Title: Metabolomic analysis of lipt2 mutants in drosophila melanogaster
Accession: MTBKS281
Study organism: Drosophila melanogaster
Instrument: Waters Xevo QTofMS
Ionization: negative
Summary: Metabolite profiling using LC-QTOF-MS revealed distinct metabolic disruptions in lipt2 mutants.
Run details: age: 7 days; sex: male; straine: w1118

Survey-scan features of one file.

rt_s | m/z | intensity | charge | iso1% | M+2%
1062 | 267.955 | 4.1e0 | - | - | -
1062 | 157.992 | 9.1e0 | - | - | -
1062 | 406.931 | 4.1e0 | - | - | -
1063 | 216.926 | 2.3e1 | - | - | -
1063 | 116.974 | 1.5e1 | - | - | -
1063 | 408.907 | 3.0e0 | - | - | -
1063 | 109.042 | 2.0e0 | - | - | -
1065 | 158.924 | 8.1e0 | - | - | -
1065 | 263.031 | 4.3e0 | - | - | -
1066 | 102.958 | 9.3e0 | - | - | -
1066 | 134.947 | 9.3e0 | - | - | -
1067 | 202.986 | 2.6e1 | - | - | -
1067 | 207.007 | 1.3e1 | - | - | -
1067 | 116.970 | 1.9e1 | - | - | -
1067 | 192.961 | 1.4e1 | - | - | -
1067 | 110.898 | 8.1e0 | - | - | -
1067 | 161.919 | 2.0e0 | - | - | -
1068 | 108.902 | 1.1e1 | - | - | -
1069 | 179.011 | 1.7e1 | - | - | -
1069 | 189.953 | 6.1e0 | - | - | -
1069 | 708.840 | 3.0e0 | - | - | -
1069 | 181.072 | 2.7e1 | - | - | -
1069 | 112.990 | 1.4e1 | - | - | -
1069 | 118.931 | 1.3e1 | - | - | -
1069 | 92.924 | 6.1e0 | - | - | -
1070 | 136.866 | 6.0e0 | - | - | -
1070 | 450.941 | 4.1e0 | - | - | -
1071 | 207.004 | 1.6e1 | - | - | -
1072 | 192.881 | 1.1e1 | - | - | -
1072 | 160.840 | 2.0e0 | - | - | -
1072 | 223.016 | 9.1e0 | - | - | -
1072 | 186.957 | 7.1e0 | - | - | -
1072 | 114.054 | 4.1e0 | - | - | -
1072 | 284.988 | 2.0e0 | - | - | -
1073 | 196.878 | 7.1e0 | - | - | -
1073 | 174.831 | 6.1e0 | - | - | -
1074 | 263.028 | 8.1e0 | - | - | -
1074 | 144.972 | 6.1e0 | - | - | -
1074 | 418.985 | 3.0e0 | - | - | -
1074 | 112.985 | 1.7e1 | - | - | -
1075 | 224.978 | 7.9e0 | - | - | -
1075 | 184.960 | 6.1e0 | - | - | -
1076 | 132.947 | 2.3e1 | - | - | -
1076 | 308.956 | 6.5e0 | - | - | -
1076 | 420.944 | 5.1e0 | - | - | -
1076 | 162.914 | 3.0e0 | - | - | -
1076 | 284.988 | 2.0e0 | - | - | -
1076 | 182.963 | 1.4e1 | - | - | -
1077 | 181.006 | 5.1e0 | - | - | -
1077 | 172.831 | 5.1e0 | - | - | -
1077 | 650.891 | 2.0e0 | - | - | -
1078 | 231.977 | 2.2e1 | - | - | -
1078 | 207.008 | 1.5e1 | - | - | -
1079 | 226.954 | 1.1e1 | - | - | -
1079 | 338.937 | 7.1e0 | - | - | -
1079 | 108.904 | 7.1e0 | - | - | -
1079 | 422.910 | 6.1e0 | - | - | -
1080 | 116.974 | 1.5e1 | - | - | -
1080 | 299.006 | 6.1e0 | - | - | -
1080 | 196.881 | 5.1e0 | - | - | -
1080 | 314.879 | 3.0e0 | - | - | -
1080 | 402.986 | 3.0e0 | - | - | -
1081 | 112.988 | 1.4e1 | - | - | -
1082 | 132.949 | 1.8e1 | - | - | -
1082 | 119.033 | 1.3e1 | - | - | -
1083 | 109.043 | 2.0e0 | - | - | -
1083 | 221.022 | 2.8e1 | - | - | -
1083 | 158.991 | 2.1e1 | - | - | -
1084 | 216.926 | 1.4e1 | - | - | -
1084 | 157.995 | 1.2e1 | - | - | -
1084 | 110.905 | 1.1e1 | - | - | -
1084 | 606.858 | 4.1e0 | - | - | -
1085 | 128.001 | 4.1e0 | - | - | -
1085 | 340.930 | 4.1e0 | - | - | -
1085 | 790.766 | 3.0e0 | - | - | -
1086 | 249.982 | 1.7e1 | - | - | -
1086 | 291.992 | 1.2e1 | - | - | -
1086 | 338.944 | 8.8e0 | - | - | -
1086 | 182.960 | 7.8e0 | - | - | -
1086 | 118.973 | 6.1e0 | - | - | -
1086 | 205.014 | 4.1e0 | - | - | -
1086 | 329.961 | 4.1e0 | - | - | -
1086 | 218.922 | 1.7e1 | - | - | -
1086 | 207.008 | 1.3e1 | - | - | -
1086 | 320.996 | 9.1e0 | - | - | -
1086 | 225.933 | 5.1e0 | - | - | -
1086 | 114.941 | 3.8e0 | - | - | -
1087 | 238.996 | 1.2e1 | - | - | -
1088 | 142.017 | 1.2e1 | - | - | -
1088 | 188.967 | 7.1e0 | - | - | -
1088 | 102.959 | 1.0e1 | - | - | -
1088 | 212.924 | 3.0e0 | - | - | -
1089 | 450.925 | 6.1e0 | - | - | -
1089 | 340.936 | 5.1e0 | - | - | -
1090 | 336.977 | 9.1e0 | - | - | -
1090 | 520.900 | 8.3e0 | - | - | -
1090 | 192.882 | 8.1e0 | - | - | -
1090 | 263.032 | 7.4e0 | - | - | -
1091 | 165.000 | 8.1e0 | - | - | -
1092 | 244.966 | 1.4e1 | - | - | -
1092 | 157.996 | 1.1e1 | - | - | -
1092 | 267.939 | 4.1e0 | - | - | -
1093 | 120.929 | 7.1e0 | - | - | -
1093 | 70.944 | 4.1e0 | - | - | -
1093 | 202.983 | 1.8e1 | - | - | -
1094 | 60.017 | 5.1e0 | - | - | -
1094 | 576.860 | 3.0e0 | - | - | -
1094 | 132.867 | 3.0e0 | - | - | -
1095 | 134.944 | 1.4e1 | - | - | -
1095 | 238.992 | 1.5e1 | - | - | -
1096 | 112.985 | 1.7e1 | - | - | -
1096 | 352.939 | 1.0e1 | - | - | -
1097 | 120.936 | 4.1e0 | - | - | -
1097 | 221.020 | 1.9e1 | - | - | -
1098 | 231.977 | 1.7e1 | - | - | -
1098 | 158.991 | 1.6e1 | - | - | -
1098 | 117.928 | 1.1e1 | - | - | -
1099 | 116.972 | 2.9e1 | - | - | -
1099 | 132.946 | 2.2e1 | - | - | -
1099 | 118.968 | 1.2e1 | - | - | -
1099 | 207.010 | 7.1e0 | - | - | -
1099 | 143.023 | 5.1e0 | - | - | -
1099 | 283.035 | 3.0e0 | - | - | -
1100 | 119.036 | 7.1e0 | - | - | -
1100 | 172.826 | 4.1e0 | - | - | -
1101 | 158.987 | 1.9e1 | - | - | -
1101 | 128.962 | 1.8e1 | - | - | -
1101 | 118.933 | 1.7e1 | - | - | -
1101 | 231.974 | 1.3e1 | - | - | -
1101 | 227.072 | 3.0e0 | - | - | -
1102 | 179.010 | 9.1e0 | - | - | -
1102 | 336.966 | 9.0e0 | - | - | -
1102 | 243.962 | 6.1e0 | - | - | -
1102 | 490.896 | 3.0e0 | - | - | -
1102 | 249.975 | 2.0e1 | - | - | -
1102 | 244.967 | 7.1e0 | - | - | -
1103 | 102.954 | 1.0e1 | - | - | -
1103 | 434.944 | 5.1e0 | - | - | -
1104 | 226.958 | 1.0e1 | - | - | -
1104 | 136.864 | 5.1e0 | - | - | -
1104 | 418.983 | 5.1e0 | - | - | -
1104 | 173.962 | 5.1e0 | - | - | -
1104 | 142.016 | 9.1e0 | - | - | -
1104 | 418.972 | 5.1e0 | - | - | -
1105 | 291.985 | 1.1e1 | - | - | -
1106 | 114.936 | 8.1e0 | - | - | -
1106 | 217.962 | 7.1e0 | - | - | -
1107 | 242.964 | 1.7e1 | - | - | -
1107 | 254.962 | 6.9e0 | - | - | -
1107 | 156.103 | 4.8e0 | - | - | -
1108 | 118.929 | 1.4e1 | - | - | -
1108 | 184.961 | 5.1e0 | - | - | -
1108 | 183.076 | 2.0e0 | - | - | -
1109 | 848.707 | 6.1e0 | - | - | -
1109 | 70.942 | 4.1e0 | - | - | -
1109 | 189.961 | 8.7e0 | - | - | -
1109 | 322.961 | 7.1e0 | - | - | -
1109 | 100.936 | 3.0e0 | - | - | -
1111 | 94.926 | 1.1e1 | - | - | -
1111 | 179.015 | 1.0e1 | - | - | -
1111 | 220.919 | 8.1e0 | - | - | -
1111 | 404.962 | 4.1e0 | - | - | -
1112 | 498.850 | 2.0e0 | - | - | -
1113 | 238.988 | 1.0e1 | - | - | -
1113 | 422.960 | 5.1e0 | - | - | -
1113 | 142.643 | 2.0e0 | - | - | -
1114 | 202.989 | 2.1e1 | - | - | -
1114 | 192.957 | 1.1e1 | - | - | -
1114 | 144.972 | 6.1e0 | - | - | -
1116 | 158.990 | 2.0e1 | - | - | -
1116 | 157.994 | 1.1e1 | - | - | -
1116 | 182.968 | 9.1e0 | - | - | -
1116 | 306.851 | 4.1e0 | - | - | -
1116 | 146.869 | 2.0e0 | - | - | -
1117 | 202.984 | 1.7e1 | - | - | -
1117 | 224.977 | 6.1e0 | - | - | -
1118 | 118.934 | 1.5e1 | - | - | -
1118 | 119.034 | 1.1e1 | - | - | -
1118 | 328.895 | 5.1e0 | - | - | -
1118 | 96.927 | 3.0e0 | - | - | -
1118 | 218.923 | 1.3e1 | - | - | -
1119 | 118.971 | 1.2e1 | - | - | -
1119 | 160.840 | 6.1e0 | - | - | -
1120 | 117.926 | 1.2e1 | - | - | -
1120 | 194.956 | 9.1e0 | - | - | -
1120 | 70.949 | 8.1e0 | - | - | -
1121 | 158.993 | 1.2e1 | - | - | -
1121 | 102.958 | 1.2e1 | - | - | -
1121 | 291.990 | 1.1e1 | - | - | -
1121 | 142.023 | 9.1e0 | - | - | -
1121 | 168.836 | 8.1e0 | - | - | -
1121 | 174.830 | 7.1e0 | - | - | -
1121 | 314.902 | 7.0e0 | - | - | -
1122 | 239.999 | 3.0e0 | - | - | -
1123 | 112.897 | 7.1e0 | - | - | -
1124 | 118.975 | 1.0e1 | - | - | -
1124 | 277.968 | 3.0e0 | - | - | -
1125 | 218.925 | 1.3e1 | - | - | -
1125 | 128.959 | 9.1e0 | - | - | -
1125 | 72.944 | 8.3e0 | - | - | -
1126 | 144.974 | 5.1e0 | - | - | -
1126 | 199.801 | 2.0e0 | - | - | -
1127 | 221.028 | 9.1e0 | - | - | -
1127 | 120.931 | 9.1e0 | - | - | -
1127 | 178.942 | 7.1e0 | - | - | -
1128 | 168.842 | 1.5e1 | - | - | -
1128 | 192.878 | 1.1e1 | - | - | -
1128 | 244.963 | 7.6e0 | - | - | -
1128 | 221.851 | 6.1e0 | - | - | -
1128 | 72.947 | 1.2e1 | - | - | -
1128 | 798.478 | 3.0e0 | - | - | -
1129 | 183.885 | 5.1e0 | - | - | -
1130 | 134.942 | 1.7e1 | - | - | -
1130 | 118.967 | 1.2e1 | - | - | -
1130 | 174.827 | 1.1e1 | - | - | -
1130 | 112.893 | 1.1e1 | - | - | -
1130 | 94.927 | 2.0e1 | - | - | -
1130 | 118.930 | 1.7e1 | - | - | -
1130 | 105.016 | 3.0e0 | - | - | -
1130 | 214.944 | 3.0e0 | - | - | -
1131 | 249.974 | 1.2e1 | - | - | -
1131 | 208.935 | 5.1e0 | - | - | -
1132 | 217.050 | 1.4e1 | - | - | -
1132 | 168.836 | 1.7e1 | - | - | -
1133 | 170.834 | 2.4e1 | - | - | -
1133 | 94.923 | 1.3e1 | - | - | -
1134 | 118.928 | 1.5e1 | - | - | -
1134 | 221.849 | 1.0e1 | - | - | -
1134 | 198.869 | 3.0e0 | - | - | -
1135 | 192.958 | 2.2e1 | - | - | -
1135 | 165.914 | 5.1e0 | - | - | -
1135 | 354.960 | 2.0e0 | - | - | -
1136 | 240.967 | 1.0e1 | - | - | -
1137 | 223.014 | 7.1e0 | - | - | -
1137 | 176.830 | 6.1e0 | - | - | -
1137 | 299.008 | 3.0e0 | - | - | -
1137 | 202.984 | 8.1e0 | - | - | -
1137 | 196.874 | 6.8e0 | - | - | -
1137 | 225.924 | 6.5e0 | - | - | -
1137 | 178.943 | 4.1e0 | - | - | -
1137 | 115.049 | 3.0e0 | - | - | -
1138 | 217.004 | 3.0e1 | - | - | -
1138 | 168.840 | 2.1e1 | - | - | -
1138 | 197.811 | 1.1e1 | - | - | -
1138 | 158.991 | 1.0e1 | - | - | -
1138 | 199.803 | 7.1e0 | - | - | -
1138 | 159.844 | 5.1e0 | - | - | -
1138 | 104.958 | 4.1e0 | - | - | -
1139 | 118.969 | 1.8e1 | - | - | -
1139 | 156.102 | 3.3e0 | - | - | -
1139 | 351.944 | 3.0e0 | - | - | -
1139 | 183.883 | 5.1e0 | - | - | -
1139 | 220.850 | 2.0e0 | - | - | -
1140 | 142.973 | 2.4e1 | - | - | -
1140 | 195.810 | 7.4e0 | - | - | -
1140 | 118.972 | 7.1e0 | - | - | -
1140 | 333.991 | 3.0e0 | - | - | -
1142 | 174.825 | 1.1e1 | - | - | -
1142 | 192.881 | 1.0e1 | - | - | -
1142 | 117.929 | 8.1e0 | - | - | -
1142 | 219.036 | 8.1e0 | - | - | -
1142 | 194.962 | 7.8e0 | - | - | -
1142 | 181.070 | 2.0e1 | - | - | -
1142 | 162.840 | 1.3e1 | - | - | -
1142 | 216.922 | 9.1e0 | - | - | -
1142 | 60.016 | 4.1e0 | - | - | -
1144 | 249.981 | 1.5e1 | - | - | -
1144 | 194.877 | 8.1e0 | - | - | -
1144 | 195.808 | 1.2e1 | - | - | -
1144 | 302.745 | 6.5e0 | - | - | -
1144 | 300.951 | 2.0e0 | - | - | -
1145 | 172.830 | 2.8e1 | - | - | -
1145 | 94.926 | 2.7e1 | - | - | -
1145 | 439.157 | 4.1e0 | - | - | -
1146 | 168.837 | 2.1e1 | - | - | -
1146 | 314.878 | 2.0e0 | - | - | -
1146 | 159.940 | 3.0e0 | - | - | -
1148 | 181.076 | 1.9e1 | - | - | -
1148 | 316.727 | 1.0e1 | - | - | -
1148 | 219.048 | 9.1e0 | - | - | -
1148 | 202.987 | 9.1e0 | - | - | -
1148 | 291.993 | 9.1e0 | - | - | -
1149 | 258.753 | 5.2e0 | - | - | -
1149 | 182.837 | 1.2e1 | - | - | -
1149 | 186.827 | 6.1e0 | - | - | -
1150 | 172.833 | 2.4e1 | - | - | -
1150 | 160.843 | 1.0e1 | - | - | -
1150 | 314.733 | 3.0e0 | - | - | -
1151 | 144.872 | 1.0e1 | - | - | -
1151 | 120.928 | 6.2e0 | - | - | -
1151 | 217.050 | 1.6e1 | - | - | -
1151 | 181.067 | 1.4e1 | - | - | -
1151 | 201.884 | 4.1e0 | - | - | -
1152 | 242.789 | 1.3e1 | - | - | -
1152 | 74.941 | 8.1e0 | - | - | -
1152 | 179.839 | 6.1e0 | - | - | -
1152 | 102.960 | 5.1e0 | - | - | -
1152 | 112.985 | 5.1e0 | - | - | -
1152 | 274.033 | 5.1e0 | - | - | -
1152 | 152.891 | 3.0e0 | - | - | -
1152 | 328.903 | 2.0e0 | - | - | -
1153 | 226.816 | 6.1e0 | - | - | -
1153 | 163.839 | 3.0e0 | - | - | -
1153 | 197.809 | 2.0e1 | - | - | -
1153 | 219.854 | 1.4e1 | - | - | -
1153 | 150.884 | 4.1e0 | - | - | -
1153 | 674.409 | 4.1e0 | - | - | -
1153 | 125.873 | 3.0e0 | - | - | -
1154 | 217.045 | 1.8e1 | - | - | -
1154 | 184.827 | 1.3e1 | - | - | -
1154 | 298.754 | 4.7e0 | - | - | -
1155 | 221.857 | 1.7e1 | - | - | -
1155 | 158.983 | 6.1e0 | - | - | -
1156 | 183.883 | 5.1e0 | - | - | -
1156 | 102.055 | 2.0e0 | - | - | -
1156 | 142.020 | 5.1e0 | - | - | -
1156 | 203.095 | 3.0e0 | - | - | -
1157 | 177.855 | 4.1e0 | - | - | -
1158 | 217.002 | 3.0e1 | - | - | -
1158 | 170.916 | 7.1e0 | - | - | -
1158 | 249.974 | 1.1e1 | - | - | -
1158 | 670.445 | 2.0e0 | - | - | -
1160 | 223.848 | 6.7e0 | - | - | -
1160 | 226.822 | 5.1e0 | - | - | -
1160 | 112.897 | 1.7e1 | - | - | -
1160 | 318.724 | 5.1e0 | - | - | -
1161 | 174.832 | 1.3e1 | - | - | -
1161 | 146.871 | 1.0e1 | - | - | -
1161 | 216.927 | 8.1e0 | - | - | -
1161 | 201.895 | 8.1e0 | - | - | -
1161 | 220.914 | 7.1e0 | - | - | -
1161 | 148.867 | 6.1e0 | - | - | -
1161 | 164.837 | 5.1e0 | - | - | -
1161 | 117.971 | 2.0e0 | - | - | -
1162 | 200.097 | 2.4e1 | - | - | -
1162 | 197.813 | 1.7e1 | - | - | -
1162 | 118.969 | 1.2e1 | - | - | -
1162 | 377.080 | 7.0e0 | - | - | -
1163 | 172.831 | 2.5e1 | - | - | -
1163 | 158.994 | 1.2e1 | - | - | -
1163 | 114.937 | 5.1e0 | - | - | -
1163 | 192.958 | 2.0e1 | - | - | -
1163 | 168.844 | 2.0e1 | - | - | -
1163 | 182.840 | 8.1e0 | - | - | -
1163 | 142.023 | 5.1e0 | - | - | -
1164 | 184.833 | 1.3e1 | - | - | -
1164 | 244.964 | 4.1e0 | - | - | -
1164 | 279.927 | 2.0e0 | - | - | -
1165 | 96.924 | 7.1e0 | - | - | -
1166 | 94.926 | 2.3e1 | - | - | -
1166 | 144.871 | 8.1e0 | - | - | -
1166 | 225.931 | 7.1e0 | - | - | -
1166 | 274.029 | 6.1e0 | - | - | -
1167 | 194.955 | 1.0e1 | - | - | -
1167 | 144.977 | 5.1e0 | - | - | -
1167 | 114.893 | 2.0e0 | - | - | -
1167 | 168.837 | 1.9e1 | - | - | -
1167 | 219.851 | 1.3e1 | - | - | -
1167 | 174.826 | 9.3e0 | - | - | -
1167 | 119.038 | 9.2e0 | - | - | -
1167 | 256.763 | 8.1e0 | - | - | -
1167 | 112.983 | 7.3e0 | - | - | -
1167 | 243.902 | 5.1e0 | - | - | -
1168 | 170.837 | 2.9e1 | - | - | -
1168 | 245.896 | 5.1e0 | - | - | -
1168 | 320.733 | 3.0e0 | - | - | -
1169 | 179.839 | 3.0e0 | - | - | -
1170 | 168.910 | 1.1e1 | - | - | -
1170 | 102.959 | 1.0e1 | - | - | -
1170 | 118.928 | 1.5e1 | - | - | -
1170 | 240.793 | 7.1e0 | - | - | -
1171 | 134.944 | 1.6e1 | - | - | -
1172 | 202.087 | 1.1e1 | - | - | -
1173 | 114.057 | 5.1e0 | - | - | -
1174 | 202.985 | 1.7e1 | - | - | -
1174 | 174.835 | 6.1e0 | - | - | -
1174 | 170.839 | 2.2e1 | - | - | -
1176 | 249.974 | 1.4e1 | - | - | -
1176 | 194.959 | 1.0e1 | - | - | -
1176 | 125.873 | 2.0e0 | - | - | -
1177 | 194.876 | 1.1e1 | - | - | -
1177 | 143.979 | 2.0e0 | - | - | -
1177 | 102.955 | 9.1e0 | - | - | -
1177 | 223.849 | 6.1e0 | - | - | -
1177 | 269.931 | 3.0e0 | - | - | -
1178 | 165.917 | 5.1e0 | - | - | -
1178 | 218.005 | 3.0e0 | - | - | -
1179 | 112.987 | 1.2e1 | - | - | -
1179 | 272.908 | 3.0e0 | - | - | -
1179 | 216.929 | 8.1e0 | - | - | -
1179 | 117.928 | 4.9e0 | - | - | -
1180 | 118.970 | 1.6e1 | - | - | -
1181 | 174.830 | 1.1e1 | - | - | -
1181 | 225.937 | 9.3e0 | - | - | -
1181 | 218.921 | 9.1e0 | - | - | -
1181 | 197.804 | 7.1e0 | - | - | -
1181 | 312.925 | 5.1e0 | - | - | -
1181 | 128.002 | 5.1e0 | - | - | -
1181 | 118.931 | 1.7e1 | - | - | -
1182 | 280.809 | 2.0e0 | - | - | -
